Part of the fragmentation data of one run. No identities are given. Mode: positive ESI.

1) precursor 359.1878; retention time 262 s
"100.9921","9" "133.0884","11" "145.0194","14" "161.0656","22" "163.0292","9" "174.0749","17" "183.0790","13" "189.0454","29" "196.0875","21" "205.0918","9" "207.0557","26" "218.1021","23" "233.0727","43" "240.1158","16" "251.0827","27" "259.0886","8" "262.1270","13" "277.0988","29" "315.1609","11" "321.1261","16" "337.1731","24" "359.1873","100"

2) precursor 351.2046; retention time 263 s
"89.0587","10" "102.0673","8" "109.0329","8" "133.0877","67" "136.0760","17" "137.0747","9" "144.0766","15" "166.0859","8" "175.0589","15" "177.1134","58" "190.0864","9" "196.0986","100" "197.1033","12" "199.0967","10" "217.1061","10" "221.1395","14" "235.1046","8" "287.1510","12" "303.1389","8" "331.1742","11" "347.1666","9" "349.1801","15"

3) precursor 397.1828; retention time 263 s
"117.0713","6" "118.0670","20" "130.0667","4" "131.0744","6" "144.0827","6" "146.0978","4" "162.0932","4" "164.0726","17" "190.0892","78" "191.0917","9" "351.1763","100" "352.1781","16" "353.1805","2" "397.1813","5"

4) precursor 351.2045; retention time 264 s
"89.0609","15" "102.0704","10" "131.0703","14" "132.0818","11" "133.0883","61" "134.0616","10" "134.0928","18" "136.0765","17" "137.0753","10" "146.0953","8" "147.0473","9" "149.0426","8" "156.0771","11" "164.0744","11" "175.1265","16" "177.1138","55" "196.0980","100" "197.1034","14" "217.1071","9" "259.1191","10" "261.1314","9" "275.1485","9"

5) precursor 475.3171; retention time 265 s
"124.0768","20" "138.0918","23" "150.0936","41" "157.1027","23" "176.1098","45" "183.1173","19" "202.1259","30" "209.1312","28" "211.1486","94" "213.1370","18" "235.1471","24" "242.1555","35" "254.1774","67" "255.1630","100" "261.1637","31" "268.1709","92" "287.1780","31" "296.2025","41" "296.7043","24" "297.6889","18" "310.6970","32" "383.2188","18"

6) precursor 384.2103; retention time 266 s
"133.0870","7" "144.0795","5" "145.0173","3" "161.0645","4" "177.1139","8" "189.0461","8" "207.0569","5" "221.1391","3" "233.0730","6" "251.0820","4" "277.1016","6" "321.1242","4" "340.6971","3" "359.6865","9" "360.1892","3" "365.1499","3" "374.2158","9" "374.7198","6" "381.2007","6" "381.7035","16" "382.2051","10" "384.2118","100"

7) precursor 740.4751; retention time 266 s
"117.0918","3" "131.0724","7" "133.0877","100" "134.0902","9" "175.0984","11" "177.1146","54" "178.1178","8" "219.1267","3" "221.1405","15" "265.1685","7" "266.1690","2" "309.1945","5" "353.2216","4" "381.2024","2" "397.2507","3" "485.2999","2" "723.4462","20" "724.4509","8" "725.4510","2" "740.4720","20"

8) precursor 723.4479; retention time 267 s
"131.0718","7" "133.0873","100" "134.0912","11" "150.0966","4" "175.0987","9" "176.1077","5" "177.1138","56" "178.1190","5" "209.1306","6" "221.1410","15" "235.1456","9" "261.1614","6" "265.1670","6" "284.2053","12" "287.1770","7" "309.1930","5" "313.1951","4" "353.2211","5" "372.2340","4" "539.3675","4" "624.4187","6" "709.4757","14"

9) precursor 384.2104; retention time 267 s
"144.0795","4" "145.0202","4" "174.0747","3" "177.1146","6" "189.0463","6" "196.0889","3" "207.0562","5" "218.1026","3" "233.0749","9" "251.0823","3" "277.0999","6" "298.1610","3" "303.1198","4" "331.6888","5" "359.1839","3" "359.6870","3" "374.2127","7" "374.7166","4" "381.1984","4" "381.7039","15" "382.2044","8" "384.2104","100"

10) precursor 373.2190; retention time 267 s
"102.0691","14" "124.0814","8" "131.0272","8" "131.0699","11" "133.0877","100" "134.0887","11" "144.0781","30" "151.1002","7" "166.0904","7" "177.1144","100" "178.1187","8" "193.0652","7" "199.0947","11" "217.1039","6" "221.1407","17" "261.1336","14" "287.1508","8" "303.1486","6" "305.1588","6" "331.1766","11" "347.1697","7" "349.1868","8"

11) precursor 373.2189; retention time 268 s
"102.0706","8" "120.0805","8" "124.0806","10" "131.0725","15" "133.0870","100" "134.0909","28" "135.1023","9" "144.0766","32" "146.0950","10" "164.1112","8" "166.0902","14" "175.0710","8" "177.1147","75" "178.1181","8" "199.1476","9" "217.1050","12" "221.1410","19" "243.1222","10" "287.1523","8" "305.1639","12" "331.1770","16" "347.1720","20"

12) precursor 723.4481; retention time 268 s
"131.0721","10" "133.0874","100" "134.0916","8" "175.0996","21" "176.1098","8" "177.1142","58" "178.1175","5" "199.1501","12" "202.1269","7" "209.1308","6" "219.1254","6" "221.1391","9" "235.1469","10" "261.1620","12" "265.1670","6" "284.2056","20" "287.1789","12" "309.1938","6" "372.2296","6" "539.3708","8" "624.4169","8" "709.4716","23"

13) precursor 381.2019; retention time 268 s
"133.0890","17" "145.0188","13" "161.0661","8" "163.0297","10" "174.0733","13" "177.1145","16" "183.0799","7" "189.0459","18" "196.0882","13" "205.0928","7" "207.0563","14" "218.1030","11" "227.1039","7" "233.0721","29" "240.1144","12" "251.0856","18" "262.1266","7" "277.1003","20" "337.1726","7" "359.1872","17" "359.6940","9" "381.2020","100"

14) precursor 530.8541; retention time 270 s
"124.0784","15" "138.0938","16" "150.0946","20" "176.1102","24" "209.1310","16" "224.1575","22" "235.1485","26" "242.1566","43" "255.1644","74" "261.1651","26" "267.1866","35" "268.1719","85" "281.1798","24" "287.1798","29" "297.6906","20" "309.2119","100" "309.7131","59" "310.6987","43" "311.2008","28" "323.7063","50" "324.2086","25" "366.2341","22"

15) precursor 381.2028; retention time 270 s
"133.0866","19" "145.0180","20" "161.0682","15" "163.0302","21" "174.0740","20" "177.1154","13" "183.0796","17" "189.0470","16" "196.0898","25" "205.0918","16" "207.0584","21" "218.1015","18" "233.0720","34" "240.1134","23" "251.0832","26" "262.1312","13" "277.1007","26" "293.1457","13" "321.1294","15" "359.1900","31" "374.2184","13" "381.2025","100"

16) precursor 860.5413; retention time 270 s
"141.0551","1" "143.0752","1" "159.0668","1" "168.1041","1" "289.1689","1" "438.7570","1" "439.2651","1" "447.2306","1" "494.3026","1" "502.2774","1" "502.7934","1" "672.3746","1" "858.0413","1" "858.5251","1" "860.5420","100"

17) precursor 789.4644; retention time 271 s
"133.0892","1" "769.4756","1" "789.4660","100"

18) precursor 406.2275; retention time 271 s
"133.0907","4" "134.0946","2" "144.0800","1" "161.0677","1" "177.1155","5" "207.0575","2" "221.1393","2" "233.0757","3" "234.0780","1" "240.1161","1" "251.0870","2" "259.0879","1" "277.1014","3" "278.1084","2" "321.1303","1" "381.2033","2" "381.7031","2" "382.2114","1" "403.2206","4" "403.7197","8" "404.2209","7" "406.2277","100"

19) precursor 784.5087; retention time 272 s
"131.0739","6" "133.0889","100" "134.0935","6" "161.1212","2" "175.0993","13" "177.1161","53" "178.1195","6" "219.1266","5" "221.1427","19" "265.1703","6" "266.1728","3" "267.1852","2" "309.1968","7" "353.2245","6" "397.2526","3" "503.3198","3" "529.3372","2" "573.3646","2" "767.4813","20" "768.4885","8" "769.4946","2" "784.5090","27"

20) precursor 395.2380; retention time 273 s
"102.0710","10" "118.0698","15" "126.0940","8" "131.0745","9" "133.0897","100" "144.0816","20" "146.1005","10" "164.0751","19" "177.1167","57" "190.0915","57" "199.0995","9" "212.1136","8" "217.1044","8" "221.1442","16" "272.1359","72" "273.1406","13" "287.1552","10" "331.1796","10" "351.1799","54" "352.1828","12" "375.2110","10" "393.2187","8"

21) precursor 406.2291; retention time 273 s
"133.0892","10" "144.0792","2" "145.0186","3" "166.0936","2" "177.1152","6" "189.0465","2" "193.0676","2" "196.0877","2" "217.1101","2" "233.0763","5" "234.0773","2" "241.1208","2" "243.1202","2" "251.0877","2" "277.1042","3" "321.1270","2" "382.2137","3" "403.2173","4" "403.7231","8" "404.2196","5" "404.7253","2" "406.2292","100"

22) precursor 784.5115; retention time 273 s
"131.0738","9" "133.0894","100" "134.0903","9" "135.0955","3" "155.0746","4" "175.0999","15" "177.1166","62" "178.1193","6" "219.1275","3" "221.1431","15" "222.1514","3" "223.1633","3" "265.1700","12" "309.1981","11" "353.2229","5" "397.2526","4" "441.2818","3" "485.3110","4" "767.4841","22" "768.4891","12" "769.4893","4" "784.5114","30"

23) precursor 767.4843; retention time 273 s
"89.0613","7" "117.0915","8" "131.0730","13" "133.0894","100" "134.0923","18" "136.0748","8" "141.0564","9" "155.0749","13" "174.0570","8" "175.1005","12" "177.1173","69" "180.1043","11" "219.1238","11" "221.1433","34" "229.1617","7" "265.1732","13" "278.1377","8" "293.1639","8" "335.1169","8" "494.2868","9" "605.3470","8" "767.4824","11"

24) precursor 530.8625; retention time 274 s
"124.0802","14" "150.0966","19" "176.1126","18" "202.1284","15" "209.1354","13" "224.1602","21" "235.1514","18" "242.1598","40" "255.1685","100" "261.1678","37" "267.1901","34" "268.1756","69" "281.1848","24" "287.1830","26" "297.6960","16" "309.2172","91" "309.7183","52" "310.7045","49" "311.2068","19" "323.7129","53" "324.2145","25" "366.2396","14"

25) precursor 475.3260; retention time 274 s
"98.0630","23" "124.0792","21" "150.0954","40" "157.1048","19" "170.1126","22" "176.1130","40" "200.1338","19" "202.1293","33" "209.1346","26" "211.1528","97" "213.1422","21" "229.1580","19" "235.1515","29" "242.1599","47" "254.1831","65" "255.1682","100" "261.1664","35" "268.1766","83" "287.1844","39" "296.2070","34" "310.7047","43" "313.2022","18"

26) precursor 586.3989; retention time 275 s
"209.1362","25" "235.1523","20" "242.1592","51" "255.1683","91" "261.1672","34" "268.1764","64" "279.6974","51" "281.1825","27" "287.1830","24" "297.6951","47" "310.7043","77" "311.2061","32" "322.2253","100" "322.7263","43" "323.2276","21" "323.7122","68" "324.2126","34" "336.7207","38" "364.7526","78" "365.2546","47" "366.2400","24" "379.2476","46"

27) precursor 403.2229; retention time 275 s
"133.0894","30" "144.0811","9" "145.0209","13" "160.0643","8" "166.0934","15" "174.0794","10" "177.1156","22" "189.0498","18" "196.0900","17" "207.0596","16" "218.1038","13" "227.1073","12" "233.0762","37" "234.0791","11" "240.1180","16" "251.0885","21" "259.0959","9" "277.1060","29" "321.1295","17" "365.1617","9" "381.2090","18" "403.2220","100"

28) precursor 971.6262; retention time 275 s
"141.0606","1" "155.0728","3" "159.0928","1" "166.0896","1" "173.0839","1" "191.0977","1" "205.1147","2" "253.0876","1" "314.1641","1" "367.1696","1" "407.2443","1" "449.2981","1" "494.3034","2" "495.2983","1" "502.3107","1" "535.7227","1" "549.8322","2" "594.2974","1" "932.6415","2" "969.6110","2" "970.0576","1" "971.6277","100"

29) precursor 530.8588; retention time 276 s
"138.0950","15" "150.0954","19" "176.1114","23" "202.1279","21" "224.1590","21" "235.1496","17" "242.1577","50" "255.1665","86" "261.1661","20" "267.1888","39" "268.1739","60" "281.1831","24" "287.1815","28" "297.6926","23" "309.2148","100" "309.7154","40" "310.7024","50" "311.2051","22" "313.1994","15" "323.7113","46" "324.2118","21" "351.7428","17"

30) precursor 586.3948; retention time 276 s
"124.0789","20" "176.1099","19" "235.1504","22" "242.1584","58" "255.1658","91" "261.1668","30" "268.1747","47" "279.6937","21" "287.1813","30" "297.6920","28" "310.7019","62" "311.2024","26" "313.2001","19" "322.2216","100" "322.7235","48" "323.7118","65" "324.2090","24" "336.7194","26" "364.7501","67" "365.2516","37" "366.2371","29" "379.2456","31"

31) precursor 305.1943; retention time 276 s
"95.0871","6" "108.0838","13" "120.0834","12" "121.0907","8" "122.0960","2" "123.0736","3" "124.0791","18" "126.0961","3" "138.0946","19" "148.0792","4" "162.0956","10" "162.1237","2" "166.0901","14" "167.0981","5" "168.1068","4" "172.1144","3" "180.1065","100" "181.1097","8" "217.1775","3" "232.1374","2" "245.1709","18" "246.1745","5"

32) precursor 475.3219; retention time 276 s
"98.0627","23" "120.0849","17" "124.0783","26" "138.0953","17" "150.0945","35" "176.1106","39" "202.1264","23" "209.1332","17" "211.1509","90" "213.1396","20" "229.1594","33" "235.1487","24" "242.1573","38" "254.1802","62" "255.1660","100" "261.1650","40" "268.1743","80" "287.1823","30" "296.2068","32" "296.7100","17" "310.7005","40" "311.2036","20"

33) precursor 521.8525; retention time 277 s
"94.0651","38" "120.0859","60" "128.0719","38" "168.1035","68" "180.1077","100" "182.0802","44" "184.1109","47" "185.0913","37" "192.0544","43" "201.1300","42" "213.1415","40" "246.1355","37" "254.1527","43" "273.1343","38" "281.1371","45" "313.2009","52" "315.1378","43" "331.1280","39" "333.1382","38" "370.1636","46" "387.2320","41" "502.2852","38"

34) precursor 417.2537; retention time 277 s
"102.0708","15" "124.0812","22" "131.0749","18" "133.0898","100" "144.0819","57" "150.0962","22" "157.1052","13" "159.0965","13" "170.1113","13" "176.1125","22" "177.1179","75" "178.1220","18" "180.1070","21" "198.1449","48" "202.1297","17" "221.1444","20" "225.1730","13" "255.1673","19" "261.1685","17" "287.1624","13" "331.1811","14" "375.2104","16"

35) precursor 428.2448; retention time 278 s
"133.0910","5" "144.0805","3" "166.0941","2" "176.1099","2" "177.1181","5" "180.1070","25" "189.0497","2" "207.0592","2" "217.1090","2" "221.1498","4" "233.0758","4" "251.0881","3" "255.1694","2" "261.1597","2" "262.1266","2" "277.1084","2" "278.1084","2" "322.1383","2" "425.2371","4" "425.7392","7" "426.2361","6" "428.2449","100"

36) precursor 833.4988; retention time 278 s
"133.0918","1" "134.0961","1" "135.0926","1" "155.0725","1" "177.1196","1" "180.1058","1" "353.2316","1" "632.9057","1" "812.5250","1" "829.5385","1" "830.5557","1" "833.4991","100"

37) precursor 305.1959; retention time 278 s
"95.0877","4" "106.0674","3" "108.0844","13" "110.1006","4" "120.0845","11" "121.0918","11" "122.0994","3" "124.0795","16" "134.0988","3" "138.0952","21" "139.0970","3" "162.0963","11" "166.0913","15" "167.0971","7" "168.1047","4" "180.1073","100" "181.1102","12" "217.1772","3" "231.1342","3" "245.1727","17" "246.1757","5" "305.1936","3"

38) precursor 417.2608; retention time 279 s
"124.0841","18" "131.0785","13" "133.0927","100" "143.0927","12" "143.1255","13" "144.0828","32" "150.0947","12" "157.1059","13" "159.0987","14" "170.1136","23" "176.1141","13" "177.1194","89" "178.1223","15" "180.1080","31" "198.1487","35" "202.1298","15" "221.1470","19" "239.1652","12" "242.1640","20" "255.1710","35" "331.1865","12" "347.1836","15"

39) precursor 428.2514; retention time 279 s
"133.0932","7" "144.0819","7" "150.0997","4" "170.1086","3" "172.0836","4" "176.1178","8" "177.1200","5" "180.1105","72" "181.1125","13" "183.0918","3" "189.0520","3" "190.1328","4" "233.0834","4" "235.1585","3" "255.1716","3" "277.1060","5" "403.2250","4" "414.3604","4" "425.2388","6" "425.7414","10" "426.2375","4" "428.2518","100"

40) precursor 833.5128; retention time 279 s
"133.0920","2" "143.0792","1" "155.0761","1" "166.0956","1" "168.1163","1" "180.1104","1" "205.1178","1" "217.1194","1" "228.1484","1" "243.1085","1" "305.1936","1" "353.2353","1" "359.1688","1" "366.2420","1" "385.0728","1" "494.2955","1" "604.3459","1" "812.5346","1" "830.5558","1" "831.3970","1" "831.4370","1" "833.5113","100"

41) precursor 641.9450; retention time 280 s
"150.0990","23" "242.1633","61" "255.1723","89" "261.1732","22" "268.1810","40" "297.7007","34" "305.1994","27" "310.7095","73" "311.2087","27" "323.7181","60" "335.2391","36" "335.7400","23" "336.7271","33" "353.2375","24" "366.2460","27" "377.7674","100" "378.2701","57" "379.2534","46" "379.7542","31" "392.2643","29" "420.2952","50" "420.7963","23"

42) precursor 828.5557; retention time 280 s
"131.0757","14" "133.0917","100" "134.0952","14" "159.0758","11" "175.1041","18" "177.1220","88" "180.1101","15" "221.1517","15" "222.1580","9" "305.1964","11" "309.2033","11" "353.2319","15" "441.2866","11" "495.3165","10" "529.3313","9" "605.8700","12" "617.4042","10" "811.5306","22" "812.5345","14" "813.5239","9" "826.3792","10" "828.5582","38"

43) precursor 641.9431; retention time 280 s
"180.1101","40" "242.1626","57" "255.1710","69" "261.1723","25" "268.1803","49" "287.1893","31" "297.7007","48" "305.1999","51" "310.7085","88" "311.2107","36" "323.7177","65" "324.2181","35" "335.2391","42" "336.7276","30" "353.2342","22" "366.2464","38" "377.7668","100" "378.2689","72" "379.2557","56" "379.7548","22" "392.2616","42" "420.2938","39"

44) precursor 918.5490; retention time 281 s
"127.0437","1" "140.1143","4" "145.0550","3" "155.0731","2" "162.1360","4" "163.0700","2" "182.0891","1" "212.1491","1" "255.2245","1" "256.2253","1" "300.1679","1" "305.1954","2" "396.2420","1" "396.3399","1" "432.3633","4" "433.3740","1" "595.4252","2" "882.5309","2" "900.5317","7" "901.5374","3" "902.5499","3" "918.5516","100"

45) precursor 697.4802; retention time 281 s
"242.1642","47" "255.1720","59" "297.7013","73" "310.7082","90" "311.2107","33" "323.7175","53" "324.2164","42" "353.2369","45" "361.1905","100" "366.2468","82" "366.7483","47" "379.2531","52" "390.7746","53" "391.2779","44" "392.2632","40" "421.7821","32" "433.3067","98" "433.8029","39" "434.7913","38" "448.3033","47" "688.4819","35" "688.9805","34"

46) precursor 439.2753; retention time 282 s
"102.0717","25" "110.0770","10" "119.0913","9" "124.0858","10" "131.0733","9" "133.0929","100" "144.0830","28" "146.1013","9" "150.0610","10" "155.1054","17" "177.1206","82" "180.1078","13" "217.0952","9" "221.1500","21" "255.1574","10" "261.1407","9" "275.1651","10" "287.1649","9" "317.1599","11" "391.2178","9" "419.2491","10" "437.2598","21"

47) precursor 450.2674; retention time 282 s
"120.0873","3" "133.0908","5" "144.0843","4" "159.0974","4" "174.0808","3" "177.1192","7" "180.1130","6" "188.0830","5" "189.0531","2" "193.0755","3" "196.0977","3" "233.0810","3" "240.1259","3" "251.0950","4" "277.1126","3" "323.1113","2" "336.2070","2" "447.2580","10" "447.7628","7" "448.2623","5" "448.7656","3" "450.2677","100"

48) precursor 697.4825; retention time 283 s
"242.1641","46" "255.1736","50" "268.1814","30" "297.7006","84" "298.2024","30" "310.7094","100" "323.7185","70" "336.7272","27" "353.2409","37" "361.1921","28" "366.2457","61" "379.2564","62" "379.7548","42" "390.7787","74" "391.2769","43" "392.2642","48" "433.3046","89" "433.8094","38" "434.7951","29" "435.2952","27" "688.4805","29" "688.9840","27"

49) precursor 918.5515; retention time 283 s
"155.0770","4" "159.0708","3" "162.1348","4" "163.0693","2" "171.0918","2" "180.1099","3" "191.1036","3" "245.1803","2" "310.7144","3" "353.2364","2" "414.3557","2" "415.3647","2" "432.3694","3" "490.2332","2" "490.3273","2" "671.4124","2" "744.5076","3" "745.3232","2" "900.5358","7" "901.5497","4" "916.3328","2" "918.5533","100"

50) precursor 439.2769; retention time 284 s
"102.0712","10" "120.0864","17" "124.0898","10" "126.0981","9" "133.0927","100" "134.0984","22" "144.0821","22" "150.0994","10" "177.1213","61" "180.1114","12" "217.1086","9" "221.1463","18" "227.1296","9" "243.1323","14" "246.1553","14" "272.1526","10" "287.1584","12" "331.1897","12" "349.2007","11" "429.7797","11" "435.2359","12" "437.2572","27"

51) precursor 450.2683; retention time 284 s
"133.0939","6" "136.0850","4" "144.0844","4" "164.0823","5" "166.0986","3" "168.1093","4" "177.1200","7" "180.1109","8" "188.0772","4" "199.1122","3" "205.1084","4" "218.1138","5" "233.0784","5" "234.0869","3" "262.1428","3" "281.1033","3" "293.1580","3" "331.1930","4" "447.2592","11" "447.7588","9" "448.2607","5" "450.2678","100"

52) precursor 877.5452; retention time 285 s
"138.1009","2" "155.0786","7" "177.1154","4" "180.1109","5" "199.1187","3" "230.1717","3" "232.0877","2" "276.1400","3" "305.2044","5" "338.1658","2" "404.1138","3" "487.3271","3" "532.2106","2" "575.2173","2" "606.8928","3" "689.5422","2" "699.4774","4" "709.4567","3" "874.4459","2" "874.5775","3" "875.5960","3" "877.5448","100"

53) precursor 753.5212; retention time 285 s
"242.1658","40" "255.1711","42" "297.7003","60" "310.7088","100" "311.2115","54" "323.7195","70" "340.2324","42" "353.2371","57" "366.2458","52" "366.7446","43" "379.2539","67" "379.7552","45" "434.7900","62" "435.2912","39" "446.3154","77" "446.8144","42" "447.8025","51" "488.8405","78" "489.3435","44" "503.3376","44" "744.5182","40" "745.0089","46"

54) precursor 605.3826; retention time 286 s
"120.0902","3" "127.0443","3" "156.0776","3" "180.1128","4" "229.1633","4" "235.1552","3" "261.1740","3" "284.0896","3" "305.2026","4" "306.2106","3" "322.2290","3" "333.7242","4" "343.1827","5" "344.1898","6" "375.7486","4" "400.1937","3" "562.8452","5" "589.3115","3" "596.3519","4" "596.3888","5" "603.3353","4" "605.3812","100"

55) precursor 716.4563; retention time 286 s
"155.0858","6" "180.1147","4" "199.1199","4" "229.1578","4" "240.1019","4" "305.2017","5" "308.6953","5" "310.7095","5" "313.2153","4" "347.1912","4" "358.1907","4" "377.2134","4" "377.2396","4" "390.2541","4" "444.8083","4" "474.1630","4" "549.8477","4" "550.3472","7" "588.3376","6" "709.4798","4" "714.4008","4" "716.4541","100"

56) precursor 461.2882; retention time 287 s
"102.0697","17" "124.0843","30" "131.0714","21" "133.0926","96" "134.0956","24" "144.0829","76" "146.0940","16" "166.0978","25" "177.1203","100" "180.1101","78" "188.1083","20" "207.1218","37" "221.1480","55" "281.1843","22" "294.1447","17" "336.7212","17" "347.1821","19" "349.2041","20" "375.2172","19" "391.2135","23" "435.2439","17" "461.2852","18"

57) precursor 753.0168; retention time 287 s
"242.1613","41" "255.1712","38" "261.1721","39" "297.6985","62" "310.7076","100" "311.2081","46" "323.7169","58" "353.2380","52" "366.2458","83" "366.7480","39" "379.2533","83" "379.7577","65" "434.7909","76" "446.3117","100" "446.8138","55" "448.2994","40" "488.8414","66" "489.3428","41" "503.3352","43" "744.0137","50" "744.5132","68" "745.0162","46"

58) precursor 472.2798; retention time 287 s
"133.0920","12" "139.0520","3" "144.0831","5" "158.1140","4" "169.1055","4" "177.1191","7" "180.1102","4" "181.1103","4" "182.1211","3" "196.0971","4" "202.1299","3" "210.1269","3" "221.1505","3" "233.0821","4" "255.1729","4" "268.1818","5" "345.1972","9" "447.2528","3" "469.2695","15" "469.7729","10" "470.7759","3" "472.2803","100"

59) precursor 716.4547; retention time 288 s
"120.0871","3" "155.0799","7" "168.1092","4" "180.1130","8" "201.1340","3" "229.1689","3" "255.1720","3" "297.6966","4" "303.1777","4" "305.2025","6" "308.6954","3" "373.2201","3" "398.2300","4" "401.7365","4" "433.2932","4" "444.2964","4" "444.7817","4" "445.7779","3" "467.2533","4" "699.4629","5" "713.4132","3" "716.4554","100"

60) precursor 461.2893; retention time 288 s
"102.0730","15" "120.0873","29" "130.0966","12" "131.0791","15" "133.0924","100" "144.0838","31" "162.0976","15" "166.0969","14" "177.1215","50" "180.1109","29" "205.0992","14" "207.1227","86" "207.1521","16" "208.1289","18" "229.1697","19" "235.1186","21" "236.1180","13" "242.1625","13" "294.1483","21" "310.7055","13" "331.1834","18" "419.2499","14"

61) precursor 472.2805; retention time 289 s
"133.0954","13" "144.0880","6" "150.0966","5" "166.0964","5" "169.1067","4" "177.1211","12" "182.1173","6" "193.0817","4" "202.1327","5" "211.1592","4" "215.0914","4" "235.1531","4" "277.1083","4" "345.1513","4" "345.1985","12" "346.1989","6" "347.1897","11" "348.1898","4" "349.1929","5" "469.2723","13" "469.7734","12" "472.2792","100"

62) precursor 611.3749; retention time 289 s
"126.0986","5" "180.1103","13" "305.2053","5" "343.1839","35" "343.2536","6" "344.1902","59" "345.1979","86" "346.2025","17" "468.2741","6" "469.2770","5" "470.2877","83" "471.2894","34" "472.2938","8" "486.2841","58" "487.2854","22" "488.2942","6" "591.3477","7" "604.8670","5" "608.3844","6" "608.8920","13" "609.3587","18" "611.3751","100"

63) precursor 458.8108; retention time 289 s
"131.0746","20" "133.0932","100" "144.0840","31" "163.0454","17" "166.0953","20" "177.1221","53" "180.1095","62" "181.1158","24" "185.1759","40" "207.1211","20" "224.1137","17" "239.1599","18" "269.1544","18" "281.1993","18" "293.1301","19" "293.2007","22" "306.2019","19" "317.1907","17" "331.1840","52" "408.6933","17" "435.2485","19" "457.2569","21"

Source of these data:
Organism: Homo sapiens
Acquired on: maXis
Study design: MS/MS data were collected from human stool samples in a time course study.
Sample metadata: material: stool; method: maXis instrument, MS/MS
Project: Human Stool Study from Human Stool
